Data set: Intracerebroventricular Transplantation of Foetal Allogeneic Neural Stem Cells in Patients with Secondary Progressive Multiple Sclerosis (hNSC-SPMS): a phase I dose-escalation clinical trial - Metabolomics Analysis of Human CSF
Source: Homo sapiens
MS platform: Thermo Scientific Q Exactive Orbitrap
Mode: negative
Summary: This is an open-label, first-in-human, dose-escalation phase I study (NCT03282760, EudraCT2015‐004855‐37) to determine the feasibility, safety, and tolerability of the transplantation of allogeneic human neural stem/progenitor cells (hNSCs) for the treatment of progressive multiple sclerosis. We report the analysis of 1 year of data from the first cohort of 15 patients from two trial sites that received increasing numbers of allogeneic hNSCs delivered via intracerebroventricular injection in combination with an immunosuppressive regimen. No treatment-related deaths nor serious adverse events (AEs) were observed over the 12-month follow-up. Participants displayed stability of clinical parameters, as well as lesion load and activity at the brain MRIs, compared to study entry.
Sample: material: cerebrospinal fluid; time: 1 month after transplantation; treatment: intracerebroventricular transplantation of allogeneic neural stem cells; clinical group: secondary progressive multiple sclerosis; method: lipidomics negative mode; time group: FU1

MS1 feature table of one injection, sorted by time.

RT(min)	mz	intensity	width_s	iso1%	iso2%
2.23	499.0716	1.1e5	5	-	-
2.23	224.3771	9.5e4	5	-	-
2.23	355.0007	9.1e4	3	-	-
2.23	356.9968	7.0e4	4	-	-
2.23	284.9916	5.1e4	6	-	-
2.23	303.0026	4.8e4	11	-	-
2.23	282.9868	4.4e4	3	-	-
2.23	464.0967	4.4e4	7	-	-
2.23	430.6882	3.9e4	2	-	-
2.23	510.0637	3.4e4	4	-	-
2.23	253.0751	3.4e4	5	-	-
2.23	519.1036	3.1e4	3	-	-
2.23	136.9720	2.4e4	5	-	-
2.24	152.9670	8.5e4	5	-	-
2.24	235.9789	5.4e4	17	-	-
2.24	527.0201	5.3e4	6	-	-
2.24	302.0226	4.4e4	7	-	-
2.24	375.0963	4.0e4	7	-	-
2.24	219.1134	3.5e4	41	-	-
2.24	242.2205	3.3e4	16	-	-
2.24	255.1963	2.9e4	8	-	-
2.24	154.0499	2.6e4	3	-	-
2.24	192.9805	2.6e4	5	-	-
2.24	453.0920	2.6e4	6	-	-
2.24	144.0654	2.4e4	13	-	-
2.24	149.0594	2.1e4	8	-	-
2.25	206.9963	8.4e4	3	-	-
2.25	596.1022	6.3e4	9	-	-
2.25	501.0693	5.6e4	8	-	-
2.25	376.9873	2.6e4	5	-	-
2.26	140.0705	7.2e4	4	-	-
2.26	242.0383	6.7e4	6	-	-
2.26	183.1020	1.8e4	3	-	-
2.26	279.2331	4.1e4	4	-	-
2.26	313.6559	3.8e4	4	-	-
2.26	197.1290	3.8e4	2	-	-
2.26	210.1242	2.8e4	3	-	-
2.27	228.1601	8.7e4	9	-	-
2.27	526.0904	6.6e4	9	-	-
2.27	333.2282	4.4e4	2	-	-
